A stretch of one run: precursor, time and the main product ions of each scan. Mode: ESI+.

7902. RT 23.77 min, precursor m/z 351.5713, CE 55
strong (>30%): 54.9760 55.4824 74.9889 75.8642 83.2959 88.7868 101.8539 106.3258 108.1506 111.6370 122.6937 206.7511

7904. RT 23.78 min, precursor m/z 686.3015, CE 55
strong (>30%): 51.7812 69.2639 76.2714 107.7980 108.0149 117.4519 545.6641 668.1388

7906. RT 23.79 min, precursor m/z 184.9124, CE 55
strong (>30%): 54.3729 61.7964 69.3588 78.5831 86.1074 103.1969 131.7655 135.0900 153.3347 170.4679

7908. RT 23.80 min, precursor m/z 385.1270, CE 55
strong (>30%): 59.0516 103.9254 121.9824 157.1056 336.9898

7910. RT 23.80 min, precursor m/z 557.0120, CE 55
strong (>30%): 50.2668 52.6134 54.4959 85.3158 126.8000 196.0377 235.5578 408.4475 424.6955

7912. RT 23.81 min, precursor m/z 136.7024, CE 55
strong (>30%): 72.5663 75.1968 76.3897 107.8066

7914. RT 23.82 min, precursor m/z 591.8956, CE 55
strong (>30%): 51.0622 51.9427 237.0022 246.7979 352.2446

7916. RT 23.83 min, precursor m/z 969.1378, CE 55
strong (>30%): 89.6873 94.5627 117.8321 167.1258 182.1052 216.8234 304.6171

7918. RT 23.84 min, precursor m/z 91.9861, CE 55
strong (>30%): 57.3835 59.4082 62.2223 68.6285 75.2081 75.7334 77.9424 84.1272

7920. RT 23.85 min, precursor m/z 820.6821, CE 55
strong (>30%): 238.1203 241.1243 384.9949 488.4857 489.2831

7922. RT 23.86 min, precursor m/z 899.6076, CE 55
strong (>30%): 248.0275 380.4161 684.6415 815.6708

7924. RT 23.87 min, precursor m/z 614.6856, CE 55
strong (>30%): 56.0944 58.9875 62.7877 118.1945 120.2497 120.8112

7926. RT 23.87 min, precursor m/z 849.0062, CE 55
strong (>30%): 210.0218 426.4470 720.7369 756.5173

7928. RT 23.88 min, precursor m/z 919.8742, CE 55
strong (>30%): 99.0447 102.8576 326.2512 457.6825

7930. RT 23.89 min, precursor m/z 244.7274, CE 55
strong (>30%): 59.3801 64.4720 74.2046 84.0715 93.7183 107.7083 133.2933 157.0014

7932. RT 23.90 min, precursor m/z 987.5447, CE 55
strong (>30%): 76.7258 77.1149 77.1707 88.6752 90.7535 96.2743 100.3672 166.4426 190.0355 211.6005 273.4004 277.5849 754.5093 975.5150

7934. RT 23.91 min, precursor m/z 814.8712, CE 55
strong (>30%): 73.9762 143.8469 205.0238 331.0608

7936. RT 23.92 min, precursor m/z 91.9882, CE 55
strong (>30%): 56.1825 64.9544 84.8934

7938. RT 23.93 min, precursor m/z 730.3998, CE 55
strong (>30%): 105.0229 249.1246 307.0845 328.6726

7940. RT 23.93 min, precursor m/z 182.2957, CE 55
strong (>30%): 58.4017 63.2618 77.8035 91.2698 97.1627 102.3844 131.4034 143.4205 152.7315 168.6129

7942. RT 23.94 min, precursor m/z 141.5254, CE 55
strong (>30%): 56.1602 75.9750 76.8932 100.9976 102.3152 137.2246

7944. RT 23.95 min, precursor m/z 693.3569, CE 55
strong (>30%): 285.2246 313.1584 355.2231 381.4382 406.3250 659.1364

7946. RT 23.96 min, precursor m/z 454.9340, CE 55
strong (>30%): 53.1861 55.4782 55.5156 56.2750 89.1144 96.7444 141.4663

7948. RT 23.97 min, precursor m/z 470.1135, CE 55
strong (>30%): 85.2383 90.6104 130.5372 168.2914 208.4254 221.6043 241.3531 248.0189 282.4255 346.2270

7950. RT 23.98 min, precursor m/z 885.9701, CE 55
strong (>30%): 67.0910 82.8915 402.9409 402.9936 531.4435 731.0313 880.7761

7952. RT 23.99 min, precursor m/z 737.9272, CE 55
strong (>30%): 51.9147 59.8736 63.7387 71.6422 132.2385 138.5078 223.6856 321.5985

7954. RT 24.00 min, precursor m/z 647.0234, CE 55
strong (>30%): 72.8958 106.0295 238.9312 273.0550 364.4216 431.7145

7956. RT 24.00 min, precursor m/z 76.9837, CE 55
strong (>30%): 51.5400 64.3013 64.7500 65.6461 67.1235

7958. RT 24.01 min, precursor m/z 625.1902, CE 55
strong (>30%): 51.4184 67.4454 72.6393 79.6895 83.9066 97.1822 98.1950 154.4549 514.1545 551.7396

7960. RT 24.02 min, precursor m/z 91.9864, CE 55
strong (>30%): 50.5218 81.5054 84.6233

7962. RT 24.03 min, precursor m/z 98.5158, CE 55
strong (>30%): 51.5033 91.7717 95.2589

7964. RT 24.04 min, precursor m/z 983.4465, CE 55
strong (>30%): 71.8961 73.0104 250.1420 358.3489 538.7887 638.3611 903.4906 941.2044

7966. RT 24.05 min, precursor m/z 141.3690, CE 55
strong (>30%): 59.6151 65.0746 107.5363 135.5941

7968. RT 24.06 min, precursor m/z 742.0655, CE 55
strong (>30%): 60.9498 170.9677 213.2285 236.0858 238.9420 254.0091 582.4218 726.7724

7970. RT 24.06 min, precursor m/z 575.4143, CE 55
strong (>30%): 51.0594 53.2442 59.6954 62.4425 69.4680 243.2777 248.4656 276.5110 277.0736

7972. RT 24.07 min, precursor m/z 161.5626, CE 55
strong (>30%): 52.3977 60.0815 71.6228 89.8622 144.0190

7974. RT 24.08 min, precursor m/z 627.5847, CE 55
strong (>30%): 68.0175 98.9813 101.9786 287.2636 531.1402

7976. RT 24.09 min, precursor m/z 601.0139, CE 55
strong (>30%): 51.7797 58.4395 70.7123 107.2112 166.4289 203.4070 213.3307 213.6326 216.7801 226.4814 307.4102 360.3376 409.3198

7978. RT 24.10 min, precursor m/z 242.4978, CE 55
strong (>30%): 58.9171 93.9354 99.8739 140.8189 222.8025

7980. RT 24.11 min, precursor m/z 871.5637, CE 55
strong (>30%): 107.9445 177.8587 334.2304 469.4118 473.0591 578.2431

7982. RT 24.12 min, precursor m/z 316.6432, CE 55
strong (>30%): 55.6806 56.4207 60.3411 62.1073 63.7924 69.2896 100.2480 102.6375 103.7291 115.4775 118.6448 184.6580 203.2357

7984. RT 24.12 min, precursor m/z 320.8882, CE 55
strong (>30%): 53.2420 58.9906 64.1630 82.0257 104.4570 109.5168 115.8108

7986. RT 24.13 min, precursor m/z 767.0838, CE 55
strong (>30%): 58.2902 59.2005 78.4215 80.7088 127.9838 478.8958

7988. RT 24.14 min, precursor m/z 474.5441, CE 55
strong (>30%): 55.9406 156.9146 262.9085 333.0485 427.2976 470.3577

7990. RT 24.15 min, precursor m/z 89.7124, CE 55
strong (>30%): 68.7190 68.8057 70.1160 81.2957

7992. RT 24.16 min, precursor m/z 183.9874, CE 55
strong (>30%): 109.0845 144.1848 165.0730

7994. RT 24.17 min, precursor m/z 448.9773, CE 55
strong (>30%): 51.1684 51.4520 91.5759 96.0175 100.1736 136.3498 388.4901

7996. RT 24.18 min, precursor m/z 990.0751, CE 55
strong (>30%): 85.5954 230.3984 356.6414 682.2852 682.3982

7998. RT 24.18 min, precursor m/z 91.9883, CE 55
strong (>30%): 51.0422 55.8922 56.9442 66.0755 67.0105 68.0450 71.8859 72.0032 72.9643 72.9986 73.0342 76.0268 83.0436

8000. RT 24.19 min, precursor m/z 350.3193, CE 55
strong (>30%): 92.5242 116.5220 174.1124 228.1131

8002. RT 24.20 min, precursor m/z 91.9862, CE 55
strong (>30%): 89.5688

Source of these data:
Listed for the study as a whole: Human (Intestinal bacteria), Mouse (Intestinal bacteria), Bacteroides (B.fragilis and B.thetaiotaomicron)
MS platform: Thermo Q-Exactive HF
Study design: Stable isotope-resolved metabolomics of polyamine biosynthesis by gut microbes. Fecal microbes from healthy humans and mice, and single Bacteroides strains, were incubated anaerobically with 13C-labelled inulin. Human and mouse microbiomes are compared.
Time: 24 h
Material: culture medium supernatant
Treatment: 13C-labelled inulin tracer
Method: Fmoc-derivatization-LC-HRMS
Study: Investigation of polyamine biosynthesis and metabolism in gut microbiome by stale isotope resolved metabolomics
